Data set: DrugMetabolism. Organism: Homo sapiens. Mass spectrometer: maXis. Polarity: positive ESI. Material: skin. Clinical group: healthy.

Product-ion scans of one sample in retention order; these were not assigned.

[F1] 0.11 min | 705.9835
705.9828 / 195
687.0034 / 76
645.0121 / 131
644.0081 / 999
621.9935 / 95
602.0173 / 113
575.7485 / 76
532.9106 / 73
491.3104 / 79
477.2679 / 73
447.0022 / 64
436.9303 / 70
407.0612 / 144
398.8176 / 73
366.1455 / 89
365.1340 / 409
254.9225 / 67
233.0902 / 76

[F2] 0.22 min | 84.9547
85.0802 / 39
84.9543 / 999
84.9067 / 24
84.0069 / 27

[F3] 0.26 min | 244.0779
244.0784 / 943
226.0663 / 83
218.0506 / 40
210.0482 / 34
209.0479 / 94
200.0423 / 999
199.0369 / 43
191.0412 / 172
189.0061 / 33
184.0376 / 33
170.0323 / 38
165.0355 / 92
161.0258 / 40
156.0713 / 42
155.0633 / 42
131.0199 / 37
130.9935 / 34
104.1037 / 94

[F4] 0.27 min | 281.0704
281.0714 / 493
272.0643 / 111
263.0607 / 84
262.1268 / 130
237.0642 / 254
209.0445 / 114
201.0548 / 100
201.0137 / 98
200.0455 / 231
193.0622 / 110
192.0536 / 999
191.0357 / 181
184.0463 / 60
183.0421 / 120
174.0372 / 70
160.0194 / 83
155.0264 / 64
146.0210 / 67

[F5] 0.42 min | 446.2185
270.0150 / 30
255.1242 / 57
246.9921 / 30
150.1095 / 30
149.0567 / 108
134.1034 / 30
132.0983 / 999
86.0916 / 238

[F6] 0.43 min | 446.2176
430.1201 / 39
428.0927 / 45
419.0377 / 35
360.9695 / 45
346.0308 / 41
338.0989 / 37
299.0241 / 39
274.0855 / 51
272.9440 / 37
267.1433 / 35
245.0133 / 35
236.0479 / 39
233.0776 / 101
158.0084 / 38
149.0581 / 228
133.1016 / 62
132.0990 / 999
86.0918 / 170

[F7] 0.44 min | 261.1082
261.1118 / 999
253.0599 / 95
247.9967 / 92
245.1012 / 126
242.0708 / 83
237.0482 / 80
233.0537 / 83
226.0287 / 74
204.1212 / 86
199.9873 / 86
184.9739 / 74
183.0161 / 89
157.0340 / 83
146.0517 / 101
140.0745 / 80
132.1069 / 86
121.0308 / 92
115.0840 / 80

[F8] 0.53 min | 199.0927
199.0899 / 999
191.0198 / 214
183.0241 / 182
180.0849 / 170
176.9857 / 163
172.0877 / 207
168.0610 / 138
162.0358 / 132
159.9702 / 333
156.9713 / 151
155.9450 / 170
152.0373 / 138
128.9482 / 157
127.0727 / 163
127.0326 / 214
126.0512 / 283
112.0328 / 239
101.0523 / 151

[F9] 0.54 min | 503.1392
503.1386 / 999
484.1349 / 57
384.0512 / 70
369.0172 / 50
363.0632 / 66
355.1120 / 53
342.0884 / 108
341.0965 / 215
341.0698 / 130
325.0869 / 88
316.9825 / 66
305.0368 / 92
296.0772 / 77
272.0888 / 55
270.9861 / 57
226.1287 / 61
183.9775 / 50
141.0712 / 50

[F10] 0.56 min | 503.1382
503.1406 / 999
403.0392 / 43
342.0931 / 71
341.0851 / 193
340.0794 / 90
323.0192 / 57
310.0594 / 42
305.9959 / 48
304.9951 / 48
304.0731 / 70
251.9916 / 43
247.0522 / 50
241.0366 / 42
189.0855 / 43
187.0391 / 53
135.0504 / 43
130.0446 / 42
105.0305 / 43

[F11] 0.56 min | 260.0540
260.0527 / 999
245.0094 / 412
235.9963 / 380
232.0871 / 380
218.9659 / 365
207.9582 / 412
201.0753 / 698
200.9850 / 365
191.0191 / 476
182.0358 / 428
173.0075 / 507
161.0268 / 380
161.0032 / 507
154.9933 / 365
142.9328 / 301
127.0452 / 317
103.0713 / 317
87.0780 / 476

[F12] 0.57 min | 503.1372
503.1369 / 999
458.9850 / 36
399.0770 / 51
378.0368 / 36
373.9866 / 36
341.0816 / 236
337.0976 / 36
313.9909 / 46
296.0357 / 39
260.0553 / 65
255.0388 / 36
229.0299 / 35
217.0169 / 44
203.1353 / 36
187.0379 / 36
178.0174 / 35
149.0590 / 35
141.0248 / 38

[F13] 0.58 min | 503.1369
503.1370 / 999
464.8303 / 37
411.0518 / 45
371.0819 / 40
365.1337 / 37
347.9690 / 40
342.0863 / 48
341.0882 / 245
337.1129 / 38
325.0931 / 40
323.0776 / 37
277.1136 / 37
277.0180 / 48
261.0611 / 43
245.1077 / 87
244.9560 / 41
243.0618 / 37
199.0963 / 55

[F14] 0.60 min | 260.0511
260.0548 / 999
254.8392 / 442
249.0318 / 410
244.0990 / 426
243.0667 / 279
237.0269 / 344
203.0200 / 475
201.0060 / 328
198.9302 / 262
192.0193 / 344
187.1037 / 360
173.0854 / 475
155.0306 / 311
154.9923 / 328
145.0513 / 410
129.0507 / 262
115.0327 / 295

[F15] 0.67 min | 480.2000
407.0597 / 67
398.9239 / 44
367.0863 / 48
366.0297 / 46
361.0512 / 65
353.9942 / 50
337.1126 / 226
277.0506 / 44
267.1568 / 42
263.0282 / 48
231.0585 / 69
220.0252 / 63
169.0537 / 59
167.0830 / 93
166.0831 / 999
166.0428 / 52
149.0591 / 99
120.0787 / 345

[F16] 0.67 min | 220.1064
209.0410 / 60
197.0571 / 88
192.0474 / 88
190.9513 / 62
183.0406 / 55
180.0336 / 62
177.1176 / 60
176.1187 / 999
176.0901 / 98
167.0090 / 67
160.1004 / 76
159.0181 / 55
155.0778 / 83
136.9177 / 76
132.0760 / 150
105.0262 / 72
95.0516 / 93
82.0656 / 55

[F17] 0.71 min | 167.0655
167.0680 / 437
151.0930 / 32
149.0558 / 71
146.0192 / 35
143.9900 / 77
131.0482 / 38
130.9971 / 37
125.9879 / 83
121.0782 / 44
120.0769 / 999
107.0452 / 65
105.0313 / 62
84.9534 / 71

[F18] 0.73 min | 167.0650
167.0656 / 999
165.0882 / 51
163.0350 / 106
139.0385 / 67
121.0817 / 234
120.0771 / 525
105.0305 / 144

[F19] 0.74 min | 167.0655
167.0663 / 999
154.0274 / 87
152.0344 / 87
137.0193 / 100
126.9630 / 60
120.0761 / 81
105.0266 / 139
86.9493 / 81
84.9546 / 100

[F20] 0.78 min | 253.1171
253.1198 / 999
247.0489 / 56
246.9906 / 48
234.9415 / 62
217.1087 / 110
213.0387 / 53
210.0820 / 68
206.0476 / 73
205.9314 / 62
189.0448 / 51
164.1048 / 70
162.0881 / 76
155.0301 / 53
152.1271 / 90
139.0488 / 169
110.0639 / 51

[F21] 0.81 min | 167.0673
167.0661 / 999
149.0556 / 92
149.0159 / 59
143.9945 / 140
139.9768 / 51
125.9821 / 76
125.0605 / 87
123.0410 / 71
107.0324 / 59
105.0690 / 82
105.0351 / 61
102.9643 / 89
84.9561 / 87
79.0472 / 64

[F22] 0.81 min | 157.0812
157.0797 / 999
151.9572 / 60
138.0545 / 85
134.9707 / 74
126.9503 / 60
114.0451 / 54
111.0387 / 91
107.0183 / 77
97.0971 / 74

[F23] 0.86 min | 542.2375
339.1137 / 33
338.1084 / 215
337.1052 / 999
228.1181 / 123

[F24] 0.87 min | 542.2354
338.1086 / 207
337.1042 / 999
229.1227 / 37
228.1173 / 115

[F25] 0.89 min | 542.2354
339.1136 / 44
338.1072 / 243
337.1052 / 999
228.1185 / 155

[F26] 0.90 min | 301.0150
291.1071 / 54
276.0143 / 42
241.1544 / 54
234.0854 / 55
223.9414 / 47
223.0556 / 238
222.0591 / 108
221.0578 / 999
218.0267 / 44
214.9042 / 41
211.0931 / 42
208.9438 / 41
206.0310 / 47
204.0269 / 105
186.0876 / 311
163.0743 / 47
157.0879 / 51
85.0230 / 41

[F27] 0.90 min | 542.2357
338.1075 / 178
337.1044 / 999
228.1192 / 147

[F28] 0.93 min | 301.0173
301.0137 / 165
225.1048 / 33
224.0575 / 73
223.0552 / 186
222.0552 / 200
221.0571 / 999
206.0899 / 47
204.0277 / 49
186.0871 / 129
185.0827 / 75
134.0701 / 35

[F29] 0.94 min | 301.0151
301.0165 / 159
240.1299 / 35
237.0829 / 39
223.0515 / 104
222.0606 / 189
221.0572 / 999
204.0288 / 48
186.0898 / 143
185.0846 / 38
157.0834 / 43
121.0595 / 34

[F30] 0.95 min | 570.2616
529.0225 / 32
469.3339 / 32
460.4539 / 34
433.0599 / 38
409.0691 / 31
398.0476 / 47
367.1476 / 69
366.1801 / 34
366.1353 / 287
365.1383 / 999
337.1089 / 102
332.0945 / 31
229.1259 / 36
228.1206 / 119
221.0710 / 31

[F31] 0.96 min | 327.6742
327.6751 / 55
260.1075 / 52
246.1261 / 48
233.0113 / 52
232.0902 / 66
229.1262 / 59
229.0664 / 44
226.1169 / 90
225.1111 / 999
221.0616 / 59
214.0764 / 85
202.0640 / 53
189.0480 / 46
188.1265 / 83
166.0817 / 42
139.1042 / 50
126.0931 / 44
105.0283 / 48

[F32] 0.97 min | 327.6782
327.6829 / 158
310.2042 / 98
310.0429 / 104
288.0602 / 80
263.0181 / 92
228.1235 / 89
226.1094 / 77
225.2569 / 71
225.1119 / 999
216.0853 / 80
188.1275 / 89
183.0612 / 77
164.9864 / 110
158.0779 / 74
146.9884 / 116
130.9953 / 86
106.0265 / 77
105.0218 / 89

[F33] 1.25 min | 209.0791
191.0310 / 54
172.0375 / 105
154.9602 / 61
149.0568 / 999
135.0595 / 74
105.0281 / 138
95.0442 / 74

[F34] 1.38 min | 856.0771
748.8405 / 82
712.9495 / 82
692.1071 / 86
644.0240 / 323
643.8679 / 132
638.9540 / 96
603.1220 / 86
558.0477 / 79
556.9088 / 99
538.7981 / 89
492.1691 / 79
456.9422 / 79
434.3300 / 105
235.0885 / 244
235.0566 / 999
234.0849 / 119
233.0802 / 722
206.1030 / 99

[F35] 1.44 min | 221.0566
221.0572 / 999
214.9280 / 83
204.0534 / 55
195.9928 / 97
193.0438 / 50
186.0901 / 66
185.0601 / 50
184.0702 / 64
139.0343 / 100

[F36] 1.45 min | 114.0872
114.0871 / 999
97.0646 / 55
90.9429 / 250

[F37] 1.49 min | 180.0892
180.0866 / 597
177.0431 / 64
172.0869 / 38
171.0833 / 999
164.0685 / 45
161.0664 / 59
159.0621 / 86
143.9949 / 40
143.0956 / 45
139.0390 / 40
131.0513 / 74
125.0908 / 83
123.0360 / 62
118.0423 / 69
109.0353 / 50

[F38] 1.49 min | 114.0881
114.0874 / 999
96.0746 / 36
91.0542 / 42
90.9437 / 186

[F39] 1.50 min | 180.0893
180.0893 / 908
177.0372 / 49
171.0820 / 999
167.0354 / 70
162.0777 / 44
154.0466 / 34
151.0703 / 57
147.0452 / 44
144.0546 / 49
142.0584 / 40
125.0942 / 63
118.0440 / 66

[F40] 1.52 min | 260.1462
243.0278 / 67
241.0365 / 62
217.0696 / 191
216.1205 / 39
215.0335 / 110
201.1005 / 46
199.0652 / 62
189.9873 / 36
182.0869 / 69
181.0921 / 75
180.0891 / 999
172.0836 / 38
171.0860 / 645
144.1037 / 59
143.1044 / 633
132.0964 / 62
126.0944 / 36
125.0927 / 179

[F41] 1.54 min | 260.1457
243.0301 / 227
217.0724 / 115
203.9852 / 40
199.0627 / 59
181.0529 / 51
180.0888 / 999
172.0903 / 75
171.0833 / 826
168.9025 / 38
167.0671 / 46
162.0815 / 48
143.1036 / 541
135.0161 / 39
131.9836 / 42
126.0914 / 50
125.0874 / 55
107.0804 / 72
85.0431 / 40

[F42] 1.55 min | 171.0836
171.0856 / 999
163.0959 / 61
160.0520 / 75
160.0352 / 67
153.0574 / 75
151.0639 / 81
140.0393 / 64
138.0425 / 90
138.0218 / 72
137.0879 / 58
127.0480 / 61
125.0889 / 101
111.0360 / 81
83.0452 / 46
79.0483 / 84

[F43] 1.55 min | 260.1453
254.0438 / 36
243.0268 / 147
217.0733 / 156
209.1244 / 41
201.9885 / 37
200.9808 / 36
199.0652 / 163
182.0903 / 65
181.0922 / 37
180.0886 / 999
172.0912 / 34
171.0850 / 731
153.0762 / 33
144.1082 / 38
143.1023 / 237
132.0982 / 96
126.0934 / 32
125.0922 / 190

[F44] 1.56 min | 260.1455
243.0304 / 72
217.0700 / 58
199.0572 / 41
180.0884 / 999
171.0843 / 335
143.1046 / 272
132.0988 / 33
125.0933 / 108

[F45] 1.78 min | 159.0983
159.0984 / 220
153.9598 / 134
146.9556 / 69
141.0884 / 999
134.9800 / 52
128.9400 / 52
123.0772 / 92
113.0917 / 98
106.9901 / 108
101.0573 / 98
99.0745 / 69
97.0621 / 190

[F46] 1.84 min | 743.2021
716.5545 / 59
649.9770 / 64
595.5535 / 89
595.0947 / 59
587.3921 / 70
505.1632 / 67
471.5202 / 75
417.0435 / 64
403.1727 / 110
386.0617 / 62
384.0776 / 83
383.0961 / 999
358.0058 / 78
354.0848 / 59
344.9503 / 59
343.9799 / 70
214.0458 / 72
213.0677 / 97

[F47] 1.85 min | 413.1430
413.1404 / 999
411.2774 / 53
383.1404 / 53
371.1126 / 60
361.0638 / 72
335.0960 / 46
323.0880 / 51
312.9934 / 40
303.0666 / 37
285.9662 / 46
283.0255 / 177
269.9755 / 44
257.1612 / 42
255.1399 / 37
255.1153 / 40
251.0838 / 77
219.0159 / 40
151.0729 / 58

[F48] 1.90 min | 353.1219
353.1190 / 999
338.1279 / 53
328.2069 / 58
318.1273 / 63
313.1800 / 58
310.0293 / 66
291.1903 / 68
291.0636 / 68
282.0082 / 63
279.0837 / 70
270.0976 / 51
262.0371 / 61
234.9282 / 53
225.2701 / 107
195.0632 / 85
181.0726 / 61
181.0399 / 70
99.0767 / 63

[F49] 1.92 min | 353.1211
353.1181 / 999
351.2221 / 72
338.1008 / 54
337.9799 / 54
334.8862 / 70
328.0013 / 41
315.0954 / 70
311.8864 / 51
294.9765 / 54
263.0743 / 64
257.0426 / 49
243.1436 / 56
234.0807 / 58
225.8710 / 51
204.0681 / 84
195.0614 / 157
151.1033 / 41
116.0653 / 39

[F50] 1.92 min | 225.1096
225.1093 / 999
209.0804 / 46
206.0716 / 39
203.0550 / 116
196.9098 / 48
191.0289 / 64
182.1296 / 39
154.0841 / 48
149.0580 / 48
146.9095 / 36
142.9820 / 48
131.0137 / 61
130.9982 / 43
125.9839 / 61
105.0301 / 116
95.0388 / 36
88.0420 / 48

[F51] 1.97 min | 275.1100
275.1080 / 999
258.1837 / 67
234.9436 / 56
233.0638 / 117
217.1038 / 103
217.0234 / 79
215.0224 / 64
205.9896 / 64
205.0644 / 129
175.0596 / 67
175.0246 / 88
131.0017 / 91
119.0797 / 59
83.0157 / 79

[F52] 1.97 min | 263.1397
263.1429 / 307
261.1327 / 999
255.0786 / 46
254.0319 / 83
250.9325 / 70
241.9155 / 65
238.9923 / 49
227.0936 / 41
222.8980 / 59
219.1784 / 65
207.0547 / 54
206.1270 / 52
205.1180 / 46
175.0542 / 88
167.0177 / 46
121.0609 / 85
105.0290 / 129

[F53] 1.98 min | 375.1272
375.1286 / 999
344.1441 / 65
343.0860 / 47
329.1148 / 61
315.1527 / 72
313.1280 / 156
293.0585 / 53
285.0577 / 47
256.0594 / 46
255.0839 / 57
244.0623 / 46
231.0839 / 66
223.0598 / 51
205.0776 / 47
184.0658 / 47
169.0026 / 49
149.0576 / 196
129.0898 / 47

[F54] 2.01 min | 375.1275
375.1271 / 999
373.1925 / 89
347.0337 / 50
342.1465 / 52
317.1031 / 50
315.1166 / 46
313.1315 / 129
253.0024 / 52
235.0129 / 58
211.0405 / 46
209.8874 / 62
177.0043 / 58
173.0779 / 58
167.0233 / 52
160.9845 / 79
151.0387 / 83
149.0577 / 232
147.0511 / 60

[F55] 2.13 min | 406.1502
406.1559 / 61
404.1612 / 53
399.1031 / 48
355.1316 / 41
309.1001 / 43
304.0901 / 101
303.0877 / 999
303.0221 / 51
270.9077 / 43
260.1053 / 39
247.0452 / 57
235.0949 / 43
225.1094 / 44
209.0791 / 39
177.1196 / 41
174.0488 / 39
151.0352 / 201
104.0691 / 45

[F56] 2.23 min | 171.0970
171.0972 / 999
169.0847 / 72
160.0738 / 68
152.0388 / 41
148.0162 / 88
147.0531 / 37
143.1013 / 64
142.0572 / 212
141.0533 / 35
138.0563 / 62
129.9364 / 70
127.0314 / 39
110.0639 / 41
110.0311 / 64
107.0755 / 31
98.9711 / 62
97.9581 / 43

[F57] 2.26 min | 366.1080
347.1706 / 630
345.0970 / 102
313.0566 / 223
294.0831 / 296
286.0869 / 178
285.0752 / 152
283.0587 / 96
272.0201 / 96
260.0222 / 107
211.0514 / 124
193.0718 / 99
188.1323 / 93
187.1302 / 183
186.0812 / 127
185.1396 / 110
185.0795 / 999
170.0554 / 169
153.0471 / 119

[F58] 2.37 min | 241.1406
241.1384 / 999
230.0643 / 27
227.0945 / 34
223.1347 / 41
223.1101 / 35
222.1498 / 27
207.1367 / 32
197.1273 / 42
181.0480 / 36
165.0875 / 32
145.0963 / 25
140.0263 / 26
139.0683 / 22
127.0323 / 36
126.0509 / 91
123.0777 / 43
113.0604 / 22
99.0782 / 25

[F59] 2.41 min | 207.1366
207.1372 / 999
194.0670 / 169
190.1225 / 180
190.0900 / 104
189.1218 / 177
183.0743 / 132
177.0439 / 169
161.1265 / 160
150.0935 / 104
149.0919 / 249
124.0766 / 104
123.0777 / 802
120.0821 / 108
118.0717 / 132
113.0552 / 144
105.0299 / 144
99.0736 / 104
95.0765 / 197

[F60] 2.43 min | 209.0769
209.0766 / 999
191.1411 / 98
191.0981 / 58
182.0558 / 46
173.1285 / 72
166.1320 / 45
162.0664 / 55
159.0242 / 46
150.1320 / 48
149.0861 / 63
149.0589 / 270
147.0633 / 58
133.0988 / 67
120.0849 / 49
119.0819 / 54
111.0660 / 48
105.0316 / 48
95.0433 / 43

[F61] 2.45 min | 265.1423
250.1352 / 631
249.1078 / 859
248.1144 / 596
247.1618 / 491
229.0575 / 508
194.1129 / 473
178.9986 / 614
163.0611 / 526
161.0930 / 999
158.0715 / 526
155.9691 / 508
155.1076 / 491
153.0918 / 596
153.0649 / 596
147.1167 / 543
143.0908 / 578
123.1130 / 841
120.0754 / 473

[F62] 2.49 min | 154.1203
154.1206 / 999
152.0393 / 85
143.0510 / 130
139.0465 / 43
137.0938 / 66
136.1068 / 43
127.1102 / 47
119.0814 / 50
113.9577 / 59
111.0403 / 52
109.0997 / 54
108.0760 / 47

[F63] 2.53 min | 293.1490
293.1502 / 999
291.1597 / 46
276.1280 / 56
275.1381 / 48
249.1627 / 91
239.1631 / 56
201.0946 / 29
187.0075 / 31
174.0862 / 35
171.0781 / 33
161.0625 / 47
159.0391 / 32
126.1183 / 28
123.0562 / 65
123.0387 / 30
107.0833 / 86
103.0727 / 34
99.0835 / 38

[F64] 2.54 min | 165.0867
165.0882 / 999
163.0780 / 84
161.0131 / 122
151.0466 / 87
148.0522 / 96
147.0127 / 87
139.1133 / 58
137.0997 / 49
119.0399 / 61
107.0263 / 78
105.9324 / 81

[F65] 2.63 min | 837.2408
288.0193 / 48
287.0178 / 356
286.0226 / 128
285.0206 / 999
267.1215 / 48
249.1110 / 100
156.0085 / 168

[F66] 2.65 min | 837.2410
575.2079 / 37
288.0244 / 41
287.0172 / 386
286.0206 / 96
285.0199 / 999
267.1259 / 41
249.1108 / 61
156.0085 / 140

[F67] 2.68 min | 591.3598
591.3613 / 791
589.2241 / 150
367.2062 / 105
365.1310 / 247
353.1879 / 198
337.1051 / 668
321.1321 / 107
307.1505 / 239
283.1506 / 105
251.1294 / 116
251.0847 / 112
197.0794 / 150
183.1070 / 107
177.1081 / 226
134.0847 / 112
133.0820 / 999
107.0734 / 114
89.0542 / 206

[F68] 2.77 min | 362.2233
346.1378 / 132
309.1679 / 125
301.1135 / 128
295.1330 / 121
265.1711 / 173
248.0821 / 142
228.9675 / 121
221.1298 / 208
177.1110 / 475
167.0667 / 205
164.0978 / 177
163.0718 / 163
133.0822 / 999
124.0737 / 173
102.0639 / 611
89.0555 / 656
87.0397 / 205
80.0404 / 128

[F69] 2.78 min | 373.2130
215.0921 / 75
212.1746 / 121
211.1674 / 999
194.1593 / 86
193.1569 / 646
188.1027 / 78
175.1454 / 258
166.0888 / 80
151.1481 / 86
144.0755 / 86
137.0927 / 65
135.1134 / 509
133.0961 / 80
133.0842 / 61
123.0763 / 69
121.0953 / 60
119.0807 / 168
109.0967 / 133

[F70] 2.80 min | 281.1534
281.1552 / 999
279.1608 / 94
268.0916 / 629
263.1246 / 110
261.0374 / 154
259.0928 / 88
188.1102 / 208
187.1083 / 634
185.0437 / 141
171.1021 / 78
164.0401 / 97
161.0919 / 235
147.0777 / 820
137.0942 / 86
134.0639 / 115
133.0614 / 963
107.0452 / 988
99.0417 / 114

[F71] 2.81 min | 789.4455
789.4448 / 999
787.4069 / 19
787.2778 / 17
785.4979 / 22
667.3922 / 14
605.1941 / 23
604.2041 / 17
603.2336 / 29
600.2767 / 20
599.2692 / 22
551.0591 / 16
501.2043 / 15
467.2516 / 20
429.1457 / 17
383.2124 / 20
317.1754 / 17
279.1640 / 16
191.1050 / 16

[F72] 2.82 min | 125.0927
125.0911 / 999
107.0482 / 53
97.0954 / 217
97.0695 / 63

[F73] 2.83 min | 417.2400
415.1570 / 248
415.1085 / 101
415.0749 / 111
406.7567 / 104
401.1562 / 289
283.1758 / 104
263.0822 / 167
250.0431 / 99
232.1328 / 145
210.1112 / 135
199.1252 / 97
188.1028 / 383
177.1125 / 289
167.0697 / 151
166.0882 / 663
144.0750 / 501
133.0830 / 305
89.0548 / 999

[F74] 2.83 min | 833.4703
833.4695 / 999
831.2294 / 152
829.5006 / 17
820.4923 / 17
746.0982 / 17
737.5685 / 18
731.6358 / 32
547.1818 / 20
528.4384 / 19
519.1467 / 30
455.2608 / 23
417.0623 / 20
411.2514 / 19
361.1964 / 18
343.1012 / 29
289.1792 / 26
185.0808 / 19
181.0453 / 87
